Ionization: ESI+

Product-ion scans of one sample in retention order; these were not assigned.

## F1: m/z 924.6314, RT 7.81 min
**SMALL PEAKS, up to 10%** 311.2921, 312.3021, 677.9725, 789.9894, 920.6845, 921.6408, 922.0083, 922.6525, 923.0029
**BIG PEAKS, over 40%** 924.6329

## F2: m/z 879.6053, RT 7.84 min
**SMALL PEAKS, up to 10%** 123.0490, 133.0871, 177.1089, 184.0726, 253.1340, 275.1962, 289.1809, 311.2971, 312.2996, 313.2975, 328.9592, 425.3224, 474.1654, 517.3657, 569.3298, 571.2479, 595.3304, 596.3264, 791.5319, 796.5179, 797.0204, 815.6010, 875.5522, 875.6411, 876.5953, 876.6619, 877.4316, 877.6221
**BIG PEAKS, over 40%** 879.6034

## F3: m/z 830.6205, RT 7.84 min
**SMALL PEAKS, up to 10%** 89.0595, 184.0717, 551.3055, 813.6072, 827.5444, 828.6056
**MID-SIZE PEAKS, 10 to 40%** 133.0856, 312.2993
**BIG PEAKS, over 40%** 311.2945, 830.6230

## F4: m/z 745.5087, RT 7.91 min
**SMALL PEAKS, up to 10%** 100.1198, 133.0881, 172.1391, 177.1291, 220.0261, 228.2004, 241.1411, 255.1698, 285.0134, 311.2294, 311.2960, 312.3017, 341.2669, 351.6883, 400.9841, 463.2531, 481.2572, 483.3652, 484.3670, 545.3281, 545.3696, 601.3980, 602.3926, 633.4725, 659.4721, 715.4453, 727.5507, 741.5288, 742.4751, 742.5189, 742.5790, 743.4271, 743.4959, 743.5323, 743.9650
**BIG PEAKS, over 40%** 745.5081

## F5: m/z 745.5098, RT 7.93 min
**SMALL PEAKS, up to 10%** 99.0795, 134.1017, 135.1154, 144.0936, 175.1422, 193.1585, 227.1234, 227.2374, 229.1616, 230.1559, 265.1535, 291.7368, 311.1542, 311.2923, 337.3080, 390.2444, 409.2936, 440.2868, 445.2780, 450.3298, 471.2623, 483.3700, 545.3193, 589.4241, 631.4509, 655.4294, 662.9369, 708.9643, 727.5164, 728.4849, 741.5394, 741.7781, 742.4716, 742.5697
**MID-SIZE PEAKS, 10 to 40%** 743.5253
**BIG PEAKS, over 40%** 745.5104

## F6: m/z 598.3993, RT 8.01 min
**SMALL PEAKS, up to 10%** 89.0600, 107.0818, 131.1109, 133.0889, 165.0536, 166.0844, 173.0654, 177.1186, 188.0971, 217.1501, 227.1213, 227.1454, 254.1212, 254.1517, 299.2629, 301.1880, 314.2461, 377.2137, 455.3758, 472.2808, 544.0533, 578.3573, 579.4382, 580.4847, 587.4044, 587.9071, 594.9030, 595.3882, 595.4213, 595.9236, 596.4174, 596.7075, 596.8136
**BIG PEAKS, over 40%** 598.3986

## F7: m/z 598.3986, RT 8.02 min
**SMALL PEAKS, up to 10%** 89.0616, 122.0608, 134.0891, 137.1325, 146.0932, 147.1171, 177.1102, 210.1172, 232.1296, 281.0974, 285.2769, 311.2956, 381.2798, 409.3499, 427.3678, 435.3274, 441.3552, 453.3366, 455.3680, 579.4507, 583.4330, 587.3976, 588.4055, 594.8420, 595.3905, 595.5049, 595.9146, 596.4172, 596.4906, 596.7047
**BIG PEAKS, over 40%** 598.3984

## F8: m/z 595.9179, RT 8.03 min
**MID-SIZE PEAKS, 10 to 40%** 134.0907, 140.1438, 159.0805, 185.1522, 193.1222, 221.1425, 226.1572, 239.1480, 253.1908, 254.1437, 276.2294, 298.1616, 314.2422, 402.8084, 435.3146, 455.3286, 461.2716, 476.3594, 537.3589, 539.8475, 543.8185, 588.3873, 592.4748, 593.5735, 594.3994
**BIG PEAKS, over 40%** 133.0853, 311.2971, 579.5231, 587.4043, 587.9041, 592.3871, 593.3804, 593.4378

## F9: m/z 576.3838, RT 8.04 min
**SMALL PEAKS, up to 10%** 80.0545, 89.0586, 96.0545, 133.0861, 141.1680, 144.0755, 210.1220, 232.1293, 253.2893, 254.1461, 276.1625, 292.7975, 295.2314, 314.2484, 318.1716, 358.2742, 358.7706, 437.2166, 439.2508, 477.2266, 520.0590, 537.4672, 543.8893, 557.3795, 565.4001, 565.8904, 573.4181, 573.9066, 574.4076
**BIG PEAKS, over 40%** 576.3835

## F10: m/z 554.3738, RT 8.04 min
**SMALL PEAKS, up to 10%** 89.0619, 107.0848, 125.1288, 133.0830, 137.1297, 143.0676, 144.0771, 146.0875, 151.0789, 155.1109, 166.0874, 177.1099, 199.1189, 201.1128, 247.0508, 280.1151, 289.1632, 299.1754, 309.1955, 312.3026, 336.2514, 337.1904, 341.3731, 439.3690, 475.3335, 525.2985, 529.8395, 543.3828, 543.8875, 546.8629, 551.3870, 552.3566, 552.3945, 552.6866
**BIG PEAKS, over 40%** 554.3723

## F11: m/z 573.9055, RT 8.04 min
**SMALL PEAKS, up to 10%** 83.0804, 89.0581, 95.0837, 99.1145, 123.0804, 164.9214, 205.1028, 210.1155, 243.1479, 248.1749, 249.1423, 301.2198, 317.1996, 318.1479, 327.1543, 363.2915, 377.2253, 413.3222, 439.2610, 471.5440, 533.8832, 557.0972, 571.5880, 572.0339, 572.3038
**MID-SIZE PEAKS, 10 to 40%** 565.3908, 573.8973
**BIG PEAKS, over 40%** 571.4178

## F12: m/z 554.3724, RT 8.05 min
**SMALL PEAKS, up to 10%** 85.1019, 89.0582, 115.9657, 133.0874, 139.0714, 184.9856, 209.1156, 221.1366, 232.1402, 235.1781, 241.1139, 259.1805, 343.3573, 379.2039, 417.2459, 417.7397, 441.3381, 445.2792, 543.3826, 543.8842, 545.3763, 551.2675, 551.3776, 551.8843, 552.3726, 552.6700, 552.8643
**BIG PEAKS, over 40%** 554.3723

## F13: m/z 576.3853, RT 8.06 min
**SMALL PEAKS, up to 10%** 80.9457, 87.0794, 121.1044, 135.0915, 143.1054, 146.0951, 147.0802, 151.1139, 177.1110, 210.1144, 254.2953, 269.1864, 285.2812, 291.1465, 315.2375, 337.3241, 358.7720, 380.7983, 439.2547, 479.2614, 539.3659, 539.8243, 543.3779, 555.4667, 556.4584, 565.3910, 565.8954, 572.4130, 573.3889, 573.4290, 573.6658, 573.9031, 574.4944, 574.8665
**MID-SIZE PEAKS, 10 to 40%** 574.4090
**BIG PEAKS, over 40%** 576.3825

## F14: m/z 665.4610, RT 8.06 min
**SMALL PEAKS, up to 10%** 101.0597, 117.0927, 125.0950, 133.0999, 138.1338, 155.1824, 167.1091, 184.0740, 211.1077, 213.1571, 249.1169, 254.2422, 259.0592, 308.2696, 342.1825, 360.2482, 375.2226, 407.1932, 409.2162, 425.3759, 439.7752, 455.3695, 463.2430, 477.3657, 495.3741, 505.3422, 506.3671, 554.8778, 555.3473, 662.4577, 662.4952, 662.9211, 663.6636, 663.9502
**MID-SIZE PEAKS, 10 to 40%** 663.4459
**BIG PEAKS, over 40%** 665.4603

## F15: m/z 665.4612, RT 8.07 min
**SMALL PEAKS, up to 10%** 83.0479, 89.0580, 117.0940, 121.0125, 127.1143, 133.0819, 153.0900, 171.1061, 184.0729, 199.1311, 211.0915, 228.1462, 243.1269, 259.1361, 301.7510, 357.1869, 364.2489, 385.2871, 409.2191, 410.2154, 455.3668, 477.3549, 478.3520, 495.2363, 505.3499, 506.3665, 508.3365, 603.8437, 639.4075, 647.4459, 652.9339, 661.1415, 662.4393, 663.4821, 663.9449
**BIG PEAKS, over 40%** 665.4598

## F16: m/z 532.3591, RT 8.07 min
**SMALL PEAKS, up to 10%** 81.0698, 85.1037, 89.0569, 95.0457, 113.1332, 124.0807, 125.0922, 133.0730, 133.0880, 135.0708, 144.0752, 171.0983, 177.1046, 210.1140, 212.8604, 217.0741, 219.1221, 227.1228, 228.1295, 279.1490, 291.1233, 358.7622, 373.2161, 375.3374, 380.2783, 393.2074, 395.2268, 456.2787, 496.4525, 501.2270, 507.2924, 521.3647, 521.8747, 529.3870, 530.3552
**BIG PEAKS, over 40%** 532.3573

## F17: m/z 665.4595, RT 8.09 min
**SMALL PEAKS, up to 10%** 99.0777, 101.0588, 124.0814, 125.0009, 143.1037, 153.0537, 178.0499, 182.1290, 184.0724, 211.0978, 227.1313, 321.2453, 338.2355, 338.7334, 385.3033, 389.2179, 409.2208, 411.2163, 415.2985, 415.3405, 427.2719, 434.2061, 439.2180, 456.3938, 477.3664, 478.3507, 483.3704, 505.3442, 572.3437, 611.7141, 662.4250, 662.4796, 662.9543, 663.4326
**MID-SIZE PEAKS, 10 to 40%** 663.4770
**BIG PEAKS, over 40%** 665.4594

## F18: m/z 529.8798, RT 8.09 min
**SMALL PEAKS, up to 10%** 89.0571, 166.0820, 217.1225, 232.1303, 278.1925, 337.2675, 342.3488, 354.3354, 355.1815, 391.2137, 395.3452, 438.2452, 453.2017, 459.3057, 504.3888, 529.8824
**MID-SIZE PEAKS, 10 to 40%** 84.9887, 126.1189, 133.0820, 177.1215, 221.1399, 380.2930, 395.2143, 396.2253, 430.3231, 502.8212, 517.2518, 521.3629
**BIG PEAKS, over 40%** 527.3928

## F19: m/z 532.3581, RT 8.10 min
**SMALL PEAKS, up to 10%** 89.0602, 93.0735, 116.9718, 133.0845, 144.0763, 169.1974, 177.1130, 188.1041, 189.1607, 211.1551, 221.9937, 232.1223, 241.0661, 254.1428, 292.2239, 327.2035, 338.2130, 413.2716, 441.3543, 459.2828, 475.3406, 476.4156, 485.1833, 489.2919, 499.3488, 507.3362, 517.9047, 521.8557, 522.2457, 529.4084, 529.5274, 530.3492, 530.3963
**BIG PEAKS, over 40%** 532.3612

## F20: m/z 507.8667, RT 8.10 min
**MID-SIZE PEAKS, 10 to 40%** 93.0705, 214.1649, 267.2639, 283.0803, 373.2149, 376.3426, 381.0220, 395.3670, 428.3643, 435.2230, 490.3531, 496.8825, 504.3724, 505.4132
**BIG PEAKS, over 40%** 89.0602, 133.0858, 153.0961, 166.0874, 171.1029, 177.1122, 244.1664, 254.1399, 320.1589, 320.1843, 393.3069, 427.3575, 465.3349, 467.3437, 499.3648, 499.8643, 505.3308

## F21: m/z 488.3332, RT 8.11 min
**SMALL PEAKS, up to 10%** 80.0534, 83.0814, 89.0588, 97.1006, 110.1045, 111.0720, 115.0719, 133.0882, 144.0878, 146.1068, 151.0158, 166.0875, 177.1089, 195.1470, 225.0707, 231.1351, 232.1435, 235.1256, 235.1667, 283.1703, 328.2883, 329.1866, 351.2017, 351.7131, 353.2062, 419.2574, 422.8911, 445.3482, 463.2588, 473.2814, 477.3473, 477.8391, 485.3573, 486.2945, 486.3685
**BIG PEAKS, over 40%** 488.3308

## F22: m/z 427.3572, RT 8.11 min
**SMALL PEAKS, up to 10%** 83.0924, 105.0589, 110.1052, 111.1206, 119.1116, 121.0993, 123.0573, 123.1183, 128.0561, 135.1146, 137.0948, 142.0817, 145.1017, 149.0544, 161.1343, 171.8133, 187.1583, 189.1240, 199.1088, 199.1537, 201.1580, 211.1414, 225.1556, 233.1869, 245.1878, 270.2311
**MID-SIZE PEAKS, 10 to 40%** 173.1360, 179.0106, 187.1170, 219.2101, 329.2852, 381.3524, 407.3433, 409.3474, 425.3759
**BIG PEAKS, over 40%** 427.3584

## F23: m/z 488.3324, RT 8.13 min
**SMALL PEAKS, up to 10%** 94.0624, 95.0920, 111.1199, 122.0842, 133.0854, 141.1619, 151.0934, 166.0893, 171.1003, 175.1548, 187.1212, 195.1392, 210.1196, 227.2036, 232.1299, 233.1185, 240.8518, 269.1365, 298.1641, 342.1870, 351.2072, 351.7040, 402.2004, 422.2742, 433.3368, 471.3334, 471.3872, 474.2222, 477.3369, 479.3965, 481.2651, 485.3540, 486.3306
**BIG PEAKS, over 40%** 488.3312

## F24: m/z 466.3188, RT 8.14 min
**SMALL PEAKS, up to 10%** 84.0353, 89.0627, 145.1019, 155.1024, 159.1147, 163.0834, 177.1091, 184.0806, 185.0786, 186.0540, 207.1362, 215.0893, 242.2827, 249.0224, 259.2120, 265.2533, 308.2973, 329.1895, 336.1104, 343.3327, 347.2114, 395.2828, 417.3979, 423.3279, 425.0863, 427.3511, 445.3746, 463.3231, 463.3739, 464.2335, 464.3473
**BIG PEAKS, over 40%** 466.3175

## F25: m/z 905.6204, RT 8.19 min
**SMALL PEAKS, up to 10%** 81.0678, 99.0830, 217.1001, 227.1915, 228.1914, 229.1303, 249.1429, 281.2816, 291.2401, 351.0864, 394.2424, 427.2000, 429.3152, 438.3682, 465.2324, 471.3125, 475.3648, 477.3127, 540.3788, 557.3673, 561.2941, 605.4221, 638.3710, 643.4441, 693.4597, 707.1851, 821.5412, 826.0202, 837.0799, 857.3647, 901.6008, 901.6494, 902.6520, 903.5776, 903.6305
**BIG PEAKS, over 40%** 905.6191

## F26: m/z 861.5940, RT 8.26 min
**SMALL PEAKS, up to 10%** 89.0622, 97.0691, 149.1317, 171.1387, 174.1329, 183.1237, 197.0666, 200.1736, 249.1520, 257.9948, 262.1885, 276.1652, 327.1340, 329.1642, 349.1288, 403.3023, 472.2747, 473.2346, 528.4122, 533.3447, 580.3010, 645.5176, 689.4401, 708.4989, 717.4962, 719.5153, 737.0141, 762.4592, 825.5604, 827.6254, 856.6718, 857.6015, 858.5739, 859.5110, 859.5983
**BIG PEAKS, over 40%** 861.5905

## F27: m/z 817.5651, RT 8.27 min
**SMALL PEAKS, up to 10%** 79.0550, 114.0634, 184.0709, 185.0942, 199.2286, 201.1716, 217.1176, 228.2020, 279.1988, 356.0158, 394.1688, 397.3640, 517.4359, 533.0286, 557.8049, 617.3613, 627.5153, 645.4181, 646.4155, 689.4696, 729.9993, 730.8348, 782.4740, 813.4387, 813.5329, 813.6170, 814.0131, 814.5322, 814.6068, 814.7225, 815.3915, 815.4531, 815.5786, 815.6978, 816.0478
**BIG PEAKS, over 40%** 817.5657

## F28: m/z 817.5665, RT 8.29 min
**SMALL PEAKS, up to 10%** 93.0674, 99.0783, 171.1461, 184.0721, 190.1633, 192.0384, 227.1970, 229.1565, 256.2407, 258.0717, 309.3288, 319.1056, 334.7578, 441.3510, 447.2460, 461.3685, 471.3768, 487.3578, 516.2982, 517.2881, 589.3566, 590.4150, 662.4507, 677.4553, 787.0166, 790.5244, 813.5281, 813.5752, 813.6116, 813.6880, 814.5684, 814.6265, 815.3085, 815.5912, 815.7115
**BIG PEAKS, over 40%** 817.5635

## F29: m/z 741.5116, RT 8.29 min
**SMALL PEAKS, up to 10%** 121.0985, 155.1452, 184.2144, 204.1543, 205.1940, 227.0999, 227.1333, 302.2093, 309.1699, 311.2955, 325.2178, 332.0533, 338.2347, 355.2251, 395.3248, 407.2397, 411.3366, 475.3417, 476.3209, 483.3658, 522.8060, 614.4375, 619.5173, 625.4147, 638.3289, 661.0412, 736.4914, 737.5275, 738.4167, 738.5042, 738.9697, 739.4360, 739.5308, 739.6026, 739.9777
**BIG PEAKS, over 40%** 741.5114

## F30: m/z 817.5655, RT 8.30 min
**SMALL PEAKS, up to 10%** 117.0911, 171.1392, 172.1396, 185.0790, 187.1652, 193.0788, 205.1960, 215.1460, 229.1365, 238.1214, 255.2260, 256.2333, 264.2730, 266.9928, 323.2713, 331.1927, 378.1889, 407.2043, 467.3679, 477.2230, 574.8995, 645.4121, 648.4743, 681.4625, 781.4873, 781.6747, 813.5309, 813.6072, 814.5743, 814.6714, 815.0536, 815.5123, 815.5784, 815.7023
**MID-SIZE PEAKS, 10 to 40%** 184.0739
**BIG PEAKS, over 40%** 817.5670
